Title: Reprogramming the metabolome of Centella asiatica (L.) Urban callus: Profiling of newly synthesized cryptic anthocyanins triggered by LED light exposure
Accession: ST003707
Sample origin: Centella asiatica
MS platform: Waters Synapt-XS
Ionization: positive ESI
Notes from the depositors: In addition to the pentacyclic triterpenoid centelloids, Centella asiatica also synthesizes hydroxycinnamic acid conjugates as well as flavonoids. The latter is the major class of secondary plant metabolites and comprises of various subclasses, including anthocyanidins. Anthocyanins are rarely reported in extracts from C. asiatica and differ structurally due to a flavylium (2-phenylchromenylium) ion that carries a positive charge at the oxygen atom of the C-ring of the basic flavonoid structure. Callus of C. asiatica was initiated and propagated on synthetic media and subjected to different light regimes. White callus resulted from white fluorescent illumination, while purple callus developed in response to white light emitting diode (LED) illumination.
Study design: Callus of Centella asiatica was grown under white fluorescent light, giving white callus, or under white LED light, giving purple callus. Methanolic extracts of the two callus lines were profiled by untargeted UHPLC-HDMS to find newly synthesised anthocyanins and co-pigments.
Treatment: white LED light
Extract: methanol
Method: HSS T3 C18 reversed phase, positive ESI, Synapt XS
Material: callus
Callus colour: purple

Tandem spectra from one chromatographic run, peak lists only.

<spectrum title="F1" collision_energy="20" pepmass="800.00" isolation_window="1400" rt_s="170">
<mz>105.0256 127.0447 145.0597 231.0615 231.0761 249.0794 312.1570 312.1695 317.0779 317.1014 317.1154 317.1369</mz>
<y>63 98 99 43 55 100 26 18 26 62 47 12</y>
</spectrum>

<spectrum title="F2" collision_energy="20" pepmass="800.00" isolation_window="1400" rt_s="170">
<mz>105.0282 127.0469 145.0483 145.0594 231.0699 231.0765 249.0717 249.0830 312.1568 312.1699 317.0775 317.0961 317.1200</mz>
<y>88 89 47 90 58 39 61 100 31 23 12 76 67</y>
</spectrum>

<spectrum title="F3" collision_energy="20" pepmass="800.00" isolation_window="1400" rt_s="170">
<mz>105.0249 105.0310 127.0357 127.0472 145.0618 231.0623 231.0739 249.0839 277.1119 277.1199 312.1539 312.1652 317.0818 317.1032</mz>
<y>86 39 33 96 95 45 69 100 49 32 30 19 33 57</y>
</spectrum>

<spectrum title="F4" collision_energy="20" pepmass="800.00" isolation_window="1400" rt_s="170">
<mz>105.0307 127.0504 127.0629 145.0616 231.0642 249.0760 317.0669 317.0844 317.1066 317.1346</mz>
<y>68 90 15 100 62 81 7 32 73 8</y>
</spectrum>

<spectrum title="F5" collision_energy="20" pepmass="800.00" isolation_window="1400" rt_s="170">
<mz>105.0269 127.0491 145.0573 145.0628 231.0646 231.0708 249.0810 317.0805 317.1075 317.1273</mz>
<y>75 69 64 50 25 29 100 11 40 19</y>
</spectrum>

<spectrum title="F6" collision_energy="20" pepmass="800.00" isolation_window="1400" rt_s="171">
<mz>105.0258 127.0452 145.0514 145.0604 231.0640 231.0775 249.0822 317.0786 317.0980 317.1103</mz>
<y>59 81 50 85 70 35 100 26 69 59</y>
</spectrum>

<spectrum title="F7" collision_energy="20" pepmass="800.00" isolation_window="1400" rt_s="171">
<mz>105.0231 127.0503 145.0580 231.0641 231.0730 249.0816 317.0636 317.0924 317.1067 317.1237</mz>
<y>53 73 100 38 33 86 10 32 58 29</y>
</spectrum>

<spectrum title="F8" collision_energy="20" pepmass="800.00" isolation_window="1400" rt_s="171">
<mz>105.0262 127.0384 127.0506 145.0597 231.0629 231.0770 249.0774 249.0880 317.0770 317.0977 317.1069 317.1339</mz>
<y>60 55 100 76 51 27 84 79 7 58 77 6</y>
</spectrum>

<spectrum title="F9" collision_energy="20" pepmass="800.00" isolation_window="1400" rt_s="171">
<mz>105.0255 127.0398 127.0487 145.0596 231.0632 231.0770 249.0821 317.0764 317.0997 317.1127 317.1343</mz>
<y>100 48 79 50 55 19 85 18 64 53 29</y>
</spectrum>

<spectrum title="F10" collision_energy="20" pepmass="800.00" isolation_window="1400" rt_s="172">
<mz>105.0274 127.0468 145.0609 231.0634 231.0714 249.0806 317.0700 317.0839 317.0944 317.1128 317.1337</mz>
<y>76 94 100 81 63 96 12 39 30 31 9</y>
</spectrum>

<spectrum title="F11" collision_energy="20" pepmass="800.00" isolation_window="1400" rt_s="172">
<mz>105.0265 127.0493 145.0509 145.0617 231.0583 231.0707 231.0832 249.0672 249.0798 317.1010 317.1209</mz>
<y>76 66 69 100 23 54 27 39 94 42 62</y>
</spectrum>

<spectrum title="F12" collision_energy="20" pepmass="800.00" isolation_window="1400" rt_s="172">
<mz>105.0280 127.0426 127.0516 145.0603 231.0577 231.0677 231.0767 249.0610 249.0759 249.0920 317.1065 317.1104 317.1336 317.1508</mz>
<y>53 68 58 63 34 29 19 23 100 28 36 40 6 5</y>
</spectrum>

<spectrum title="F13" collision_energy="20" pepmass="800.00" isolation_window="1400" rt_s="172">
<mz>105.0263 127.0490 127.0579 145.0587 231.0636 231.0715 249.0800 317.0775 317.1126</mz>
<y>67 100 19 92 36 36 68 12 48</y>
</spectrum>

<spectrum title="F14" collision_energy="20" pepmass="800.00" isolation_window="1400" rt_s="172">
<mz>105.0263 127.0466 145.0619 249.0725 249.0842 317.0893 317.1116</mz>
<y>100 94 75 69 78 23 55</y>
</spectrum>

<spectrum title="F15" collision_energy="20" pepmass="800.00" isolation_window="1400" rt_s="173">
<mz>127.0473 145.0621 231.0566 231.0647 249.0789 317.0839 317.1043 317.1236</mz>
<y>100 51 32 52 99 10 67 37</y>
</spectrum>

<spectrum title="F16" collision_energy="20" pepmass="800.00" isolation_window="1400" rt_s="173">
<mz>105.0255 127.0476 145.0629 231.0726 249.0791 317.1127</mz>
<y>100 99 100 59 63 47</y>
</spectrum>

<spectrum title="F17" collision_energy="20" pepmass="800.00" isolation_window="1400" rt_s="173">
<mz>105.0267 127.0498 145.0609 231.0703 231.0767 249.0802 249.1008 317.0788 317.1015 317.1129</mz>
<y>90 88 83 39 38 100 45 12 56 38</y>
</spectrum>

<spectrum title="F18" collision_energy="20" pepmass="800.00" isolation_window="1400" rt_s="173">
<mz>105.0247 105.0309 127.0469 145.0593 249.0764 317.0835 317.1042 317.1140</mz>
<y>58 46 98 100 79 6 40 42</y>
</spectrum>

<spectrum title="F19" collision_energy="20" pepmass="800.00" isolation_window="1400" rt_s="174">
<mz>105.0257 127.0446 145.0593 231.0668 231.0768 249.0772 317.0745 317.0927 317.1128</mz>
<y>63 74 73 36 24 100 28 28 30</y>
</spectrum>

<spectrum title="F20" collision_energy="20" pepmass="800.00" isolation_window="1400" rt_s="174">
<mz>127.0452 145.0577 231.0674 249.0767 249.0860 317.1051 317.1155</mz>
<y>85 100 72 85 47 54 50</y>
</spectrum>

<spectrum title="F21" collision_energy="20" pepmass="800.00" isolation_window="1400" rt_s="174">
<mz>105.0288 127.0469 145.0477 145.0599 249.0672 249.0822 317.0923 317.1082 317.1228 317.1346</mz>
<y>56 62 33 83 35 100 32 25 20 30</y>
</spectrum>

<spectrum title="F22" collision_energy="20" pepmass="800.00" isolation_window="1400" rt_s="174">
<mz>105.0270 127.0472 145.0605 249.0771 317.1014 317.1299</mz>
<y>100 70 65 71 51 9</y>
</spectrum>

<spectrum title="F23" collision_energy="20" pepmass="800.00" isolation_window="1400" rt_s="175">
<mz>105.0186 105.0252 127.0468 145.0603 231.0689 249.0708 249.0838 317.0859 317.1033 317.1177</mz>
<y>60 59 100 73 38 52 69 30 21 36</y>
</spectrum>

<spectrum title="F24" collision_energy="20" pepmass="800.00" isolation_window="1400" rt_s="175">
<mz>127.0401 127.0471 145.0583 145.0673 231.0651 249.0782 317.0742 317.1014 317.1198</mz>
<y>49 56 96 30 68 100 9 64 30</y>
</spectrum>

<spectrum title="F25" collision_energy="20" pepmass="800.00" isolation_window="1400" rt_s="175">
<mz>127.0503 145.0569 145.0679 249.0670 249.0783 317.0932 317.1084 317.1369</mz>
<y>50 100 43 45 85 45 49 8</y>
</spectrum>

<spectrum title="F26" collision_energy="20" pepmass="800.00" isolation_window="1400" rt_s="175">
<mz>105.0225 105.0274 127.0487 145.0604 249.0773 317.0742 317.1028 317.1232</mz>
<y>54 59 81 90 100 4 45 28</y>
</spectrum>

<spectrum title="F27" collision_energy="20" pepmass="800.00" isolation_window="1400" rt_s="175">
<mz>105.0266 127.0503 145.0595 249.0672 249.0829 317.0742 317.1077 317.1412</mz>
<y>71 78 100 29 74 6 49 10</y>
</spectrum>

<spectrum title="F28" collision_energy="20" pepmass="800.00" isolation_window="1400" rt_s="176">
<mz>105.0274 127.0463 249.0732 249.0828 317.0947 317.1139</mz>
<y>85 100 60 84 21 81</y>
</spectrum>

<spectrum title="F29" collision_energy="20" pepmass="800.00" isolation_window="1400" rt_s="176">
<mz>105.0257 127.0357 127.0465 145.0608 231.0684 249.0770 249.0875 317.0846 317.0977 317.1176</mz>
<y>77 50 77 63 60 100 87 14 65 28</y>
</spectrum>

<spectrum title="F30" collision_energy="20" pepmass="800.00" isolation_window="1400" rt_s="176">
<mz>105.0256 127.0494 145.0600 231.0702 249.0798 317.0885 317.1055</mz>
<y>95 86 87 63 100 37 51</y>
</spectrum>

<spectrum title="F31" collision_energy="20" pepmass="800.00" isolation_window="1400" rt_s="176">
<mz>127.0442 127.0511 145.0620 145.0675 231.0630 249.0742 317.0927 317.1207</mz>
<y>83 61 60 50 53 100 48 35</y>
</spectrum>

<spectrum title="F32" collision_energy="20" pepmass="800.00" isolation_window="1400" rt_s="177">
<mz>127.0473 145.0608 249.0733 249.0846 317.0958 317.1092 317.1369</mz>
<y>97 64 20 100 73 82 6</y>
</spectrum>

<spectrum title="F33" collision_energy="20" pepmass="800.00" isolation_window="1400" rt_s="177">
<mz>105.0226 105.0276 127.0443 127.0505 145.0615 249.0773 249.0884 317.0943</mz>
<y>51 83 74 60 67 92 100 24</y>
</spectrum>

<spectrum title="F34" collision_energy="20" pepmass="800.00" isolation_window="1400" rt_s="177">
<mz>127.0518 145.0617 231.0723 249.0830 317.0885 317.1089 317.1217</mz>
<y>61 100 47 71 22 56 34</y>
</spectrum>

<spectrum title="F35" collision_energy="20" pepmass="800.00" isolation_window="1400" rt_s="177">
<mz>127.0492 145.0634 231.0637 231.0706 249.0798 317.0962 317.1098 317.1369</mz>
<y>93 97 46 26 100 33 41 8</y>
</spectrum>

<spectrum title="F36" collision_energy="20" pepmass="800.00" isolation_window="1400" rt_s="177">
<mz>127.0474 145.0592 231.0613 231.0734 249.0800 317.0822 317.1035</mz>
<y>100 96 54 54 77 14 52</y>
</spectrum>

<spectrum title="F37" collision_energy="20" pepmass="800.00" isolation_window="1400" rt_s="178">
<mz>105.0268 127.0515 145.0599 231.0750 249.0786 317.1079 317.1273 317.1407</mz>
<y>57 77 100 57 73 59 35 9</y>
</spectrum>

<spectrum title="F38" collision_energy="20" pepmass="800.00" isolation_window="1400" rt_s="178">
<mz>127.0465 145.0529 145.0630 249.0827 317.0742 317.0992</mz>
<y>71 48 100 73 16 69</y>
</spectrum>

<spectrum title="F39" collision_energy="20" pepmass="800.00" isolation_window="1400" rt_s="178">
<mz>127.0489 145.0589 249.0795 249.0875 317.0982 317.1098</mz>
<y>98 100 100 93 22 41</y>
</spectrum>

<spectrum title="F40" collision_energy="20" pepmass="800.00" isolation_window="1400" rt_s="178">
<mz>105.0264 127.0400 127.0486 145.0530 145.0616 249.0796 317.0863 317.0997 317.1207</mz>
<y>83 41 100 22 98 89 30 26 33</y>
</spectrum>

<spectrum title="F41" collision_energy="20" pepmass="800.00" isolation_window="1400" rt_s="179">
<mz>127.0475 127.0537 145.0620 145.0675 249.0777 249.0862 317.0882 317.1196</mz>
<y>89 94 73 60 94 100 54 48</y>
</spectrum>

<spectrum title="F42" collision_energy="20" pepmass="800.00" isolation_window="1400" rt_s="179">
<mz>127.0446 145.0536 145.0630 231.0663 249.0717 249.0837 249.0921</mz>
<y>97 77 97 69 57 98 100</y>
</spectrum>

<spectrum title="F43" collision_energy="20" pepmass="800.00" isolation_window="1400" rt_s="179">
<mz>105.0265 127.0493 145.0622 249.0758 317.0944 317.1152 317.1300</mz>
<y>73 58 100 85 26 35 30</y>
</spectrum>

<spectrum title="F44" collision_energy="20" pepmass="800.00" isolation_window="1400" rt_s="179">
<mz>127.0480 145.0576 249.0781 317.0883 317.1076 317.1299</mz>
<y>82 77 100 27 61 8</y>
</spectrum>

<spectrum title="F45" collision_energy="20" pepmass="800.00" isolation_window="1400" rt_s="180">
<mz>145.0584 249.0828 317.0972 317.1200</mz>
<y>66 100 25 30</y>
</spectrum>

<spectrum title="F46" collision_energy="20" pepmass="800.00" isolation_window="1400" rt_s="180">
<mz>127.0494 145.0599 249.0795 249.0871 317.0882 317.1094 317.1299</mz>
<y>100 70 30 65 8 44 28</y>
</spectrum>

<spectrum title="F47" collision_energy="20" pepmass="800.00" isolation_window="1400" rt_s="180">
<mz>105.0260 127.0493 145.0633 249.0728 249.0849 317.0983 317.1139</mz>
<y>100 66 72 27 56 25 34</y>
</spectrum>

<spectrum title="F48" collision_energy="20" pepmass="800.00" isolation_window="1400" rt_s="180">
<mz>249.0799 317.0794 317.0984 317.1147</mz>
<y>100 16 62 10</y>
</spectrum>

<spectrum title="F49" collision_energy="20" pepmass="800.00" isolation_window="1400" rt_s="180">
<mz>127.0455 145.0596 249.0792 249.0925</mz>
<y>94 100 85 53</y>
</spectrum>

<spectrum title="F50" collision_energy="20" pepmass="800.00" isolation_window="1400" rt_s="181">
<mz>145.0571 145.0648 249.0671 249.0792 317.1044 317.1130</mz>
<y>100 80 48 66 48 33</y>
</spectrum>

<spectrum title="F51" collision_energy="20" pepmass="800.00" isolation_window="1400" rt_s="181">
<mz>127.0488 127.0539 145.0576 249.0727 249.0869 317.1152</mz>
<y>55 67 76 100 45 44</y>
</spectrum>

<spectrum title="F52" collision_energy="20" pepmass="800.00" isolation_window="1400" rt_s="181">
<mz>145.0609 249.0830</mz>
<y>100 98</y>
</spectrum>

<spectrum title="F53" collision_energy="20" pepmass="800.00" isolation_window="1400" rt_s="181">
<mz>249.0797 317.0915 317.1025 317.1125</mz>
<y>100 54 71 62</y>
</spectrum>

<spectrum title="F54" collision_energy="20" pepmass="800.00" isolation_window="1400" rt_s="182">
<mz>105.0229 105.0273 145.0592 249.0696 249.0827 249.0932 317.0845 317.1109 317.1369</mz>
<y>46 73 84 83 100 31 11 52 11</y>
</spectrum>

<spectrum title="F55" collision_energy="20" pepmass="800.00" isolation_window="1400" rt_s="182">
<mz>145.0597 231.0643 249.0770</mz>
<y>100 41 52</y>
</spectrum>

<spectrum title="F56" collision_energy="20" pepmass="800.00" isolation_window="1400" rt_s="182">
<mz>127.0445 145.0552 249.0776 317.0985 317.1149</mz>
<y>70 100 82 10 36</y>
</spectrum>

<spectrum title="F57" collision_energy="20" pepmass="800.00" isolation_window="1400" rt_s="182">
<mz>127.0466 249.0793</mz>
<y>100 53</y>
</spectrum>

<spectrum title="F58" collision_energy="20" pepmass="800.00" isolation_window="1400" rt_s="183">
<mz>127.0504 145.0577 145.0674 249.0731 249.0846 317.1084 317.1252</mz>
<y>90 100 38 39 91 25 57</y>
</spectrum>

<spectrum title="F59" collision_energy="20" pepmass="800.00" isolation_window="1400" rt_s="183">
<mz>127.0474 249.0735 249.0799 317.1069</mz>
<y>94 86 100 60</y>
</spectrum>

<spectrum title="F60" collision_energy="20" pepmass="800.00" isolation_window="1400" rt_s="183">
<mz>145.0559 249.0732</mz>
<y>100 66</y>
</spectrum>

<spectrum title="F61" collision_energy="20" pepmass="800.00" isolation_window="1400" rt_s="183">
<mz>105.0267 249.0792 317.1090</mz>
<y>100 93 76</y>
</spectrum>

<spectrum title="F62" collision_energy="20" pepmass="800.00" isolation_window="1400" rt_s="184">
<mz>249.0793 317.0812 317.1045</mz>
<y>100 19 42</y>
</spectrum>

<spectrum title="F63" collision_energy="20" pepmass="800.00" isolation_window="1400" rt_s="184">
<mz>249.0833</mz>
<y>100</y>
</spectrum>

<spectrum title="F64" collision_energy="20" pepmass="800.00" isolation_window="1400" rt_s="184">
<mz>145.0593 231.0627 249.0766</mz>
<y>84 78 100</y>
</spectrum>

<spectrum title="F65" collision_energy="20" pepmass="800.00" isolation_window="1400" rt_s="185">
<mz>127.0489 249.0765</mz>
<y>100 83</y>
</spectrum>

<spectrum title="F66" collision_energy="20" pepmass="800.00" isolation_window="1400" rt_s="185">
<mz>127.0487 145.0603 249.0702 249.0827</mz>
<y>92 100 76 81</y>
</spectrum>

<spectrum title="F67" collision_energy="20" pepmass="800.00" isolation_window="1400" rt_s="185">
<mz>127.0423 145.0607 249.0756 249.0863</mz>
<y>100 94 93 76</y>
</spectrum>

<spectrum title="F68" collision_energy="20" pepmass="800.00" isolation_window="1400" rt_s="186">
<mz>145.0572 231.0630</mz>
<y>100 83</y>
</spectrum>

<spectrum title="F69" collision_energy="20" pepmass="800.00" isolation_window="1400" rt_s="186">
<mz>105.0265 127.0446 127.0508 145.0575 145.0625 231.0702 249.0753 249.0888 361.1247 361.1431</mz>
<y>85 64 100 65 52 49 54 47 21 22</y>
</spectrum>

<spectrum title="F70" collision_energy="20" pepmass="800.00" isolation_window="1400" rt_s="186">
<mz>127.0421 145.0588 231.0736</mz>
<y>55 100 49</y>
</spectrum>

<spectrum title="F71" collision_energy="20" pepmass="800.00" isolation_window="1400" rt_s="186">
<mz>127.0402 127.0492 145.0577 145.0627 231.0755 249.0826</mz>
<y>73 90 62 68 100 92</y>
</spectrum>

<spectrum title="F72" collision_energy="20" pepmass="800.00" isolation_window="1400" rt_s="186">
<mz>127.0497 145.0482 145.0604 231.0699 249.0756 249.0920</mz>
<y>61 32 89 100 86 27</y>
</spectrum>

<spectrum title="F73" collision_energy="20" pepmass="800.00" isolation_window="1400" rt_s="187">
<mz>105.0268 127.0484 145.0589 231.0703 249.0788 249.0914</mz>
<y>69 100 75 83 55 44</y>
</spectrum>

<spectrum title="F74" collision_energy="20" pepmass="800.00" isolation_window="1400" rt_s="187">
<mz>105.0250 105.0309 127.0451 145.0576 145.0631 231.0674 231.0770 249.0766 361.1229 361.1414</mz>
<y>79 59 100 56 79 79 49 86 30 23</y>
</spectrum>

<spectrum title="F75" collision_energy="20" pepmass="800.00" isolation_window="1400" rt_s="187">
<mz>127.0485 145.0591 231.0667 249.0814</mz>
<y>77 69 74 100</y>
</spectrum>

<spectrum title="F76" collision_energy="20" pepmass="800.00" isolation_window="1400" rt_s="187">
<mz>127.0509 145.0601 231.0676 249.0798 361.1473 361.1586</mz>
<y>100 89 54 64 34 28</y>
</spectrum>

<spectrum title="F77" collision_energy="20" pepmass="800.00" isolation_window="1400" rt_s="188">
<mz>105.0253 105.0311 127.0460 145.0628 249.0824</mz>
<y>93 76 100 100 76</y>
</spectrum>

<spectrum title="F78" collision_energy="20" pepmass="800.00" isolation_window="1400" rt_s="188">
<mz>105.0290 127.0383 127.0491 145.0529 145.0602 231.0713 249.0742 249.0863 339.1450 339.1626</mz>
<y>52 60 79 48 81 55 100 39 27 18</y>
</spectrum>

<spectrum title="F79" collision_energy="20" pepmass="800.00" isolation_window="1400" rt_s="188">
<mz>105.0273 127.0461 145.0530 145.0608 231.0705 249.0671 249.0821 361.1259 361.1525</mz>
<y>65 100 37 76 69 15 60 22 20</y>
</spectrum>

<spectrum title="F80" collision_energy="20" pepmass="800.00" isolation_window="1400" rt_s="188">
<mz>105.0267 127.0383 127.0475 231.0524 231.0648 231.0766 249.0794 361.1358 361.1477</mz>
<y>59 53 100 28 66 17 63 23 26</y>
</spectrum>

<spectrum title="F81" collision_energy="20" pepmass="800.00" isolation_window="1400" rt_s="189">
<mz>105.0300 127.0401 127.0488 145.0528 145.0608 231.0651 249.0734 361.1429 361.1587</mz>
<y>100 70 93 43 49 68 45 33 8</y>
</spectrum>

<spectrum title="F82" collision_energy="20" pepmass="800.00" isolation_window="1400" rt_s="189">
<mz>105.0280 127.0469 145.0597 249.0768 361.1315 361.1515</mz>
<y>97 100 92 65 29 16</y>
</spectrum>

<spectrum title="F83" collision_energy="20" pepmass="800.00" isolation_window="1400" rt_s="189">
<mz>105.0266 127.0400 127.0499 145.0609 231.0676 249.0791 249.0888</mz>
<y>100 46 82 47 63 42 60</y>
</spectrum>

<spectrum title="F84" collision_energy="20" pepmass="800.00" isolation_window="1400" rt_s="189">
<mz>105.0267 127.0505 145.0595 231.0682 249.0821</mz>
<y>74 85 66 64 100</y>
</spectrum>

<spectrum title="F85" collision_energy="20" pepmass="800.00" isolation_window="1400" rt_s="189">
<mz>105.0255 127.0403 127.0492 145.0587 249.0796</mz>
<y>69 77 56 60 100</y>
</spectrum>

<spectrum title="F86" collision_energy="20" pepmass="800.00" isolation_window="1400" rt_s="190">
<mz>105.0256 127.0465 231.0647 231.0770 249.0813</mz>
<y>46 100 27 31 49</y>
</spectrum>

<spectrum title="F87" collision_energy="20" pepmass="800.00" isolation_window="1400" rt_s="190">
<mz>105.0271 127.0483 145.0566 231.0613 249.0783 361.1319 361.1462</mz>
<y>77 100 100 66 65 29 20</y>
</spectrum>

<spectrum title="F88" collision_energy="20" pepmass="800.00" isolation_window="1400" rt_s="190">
<mz>127.0513 145.0607 231.0677 249.0711 249.0826 361.1328 361.1534</mz>
<y>68 48 100 58 50 31 18</y>
</spectrum>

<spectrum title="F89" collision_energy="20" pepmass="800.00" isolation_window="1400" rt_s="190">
<mz>105.0258 127.0505 145.0624 231.0715 249.0792</mz>
<y>100 83 80 66 60</y>
</spectrum>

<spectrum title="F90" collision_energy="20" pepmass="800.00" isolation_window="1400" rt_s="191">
<mz>101.0676 127.0494 145.0556 145.0632 249.0813 361.1373 361.1570</mz>
<y>97 100 85 77 70 48 26</y>
</spectrum>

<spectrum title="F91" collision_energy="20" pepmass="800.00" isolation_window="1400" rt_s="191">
<mz>105.0253 127.0479 145.0596 231.0643 249.0701 249.0800 361.1398 361.1621</mz>
<y>89 100 74 55 45 38 47 24</y>
</spectrum>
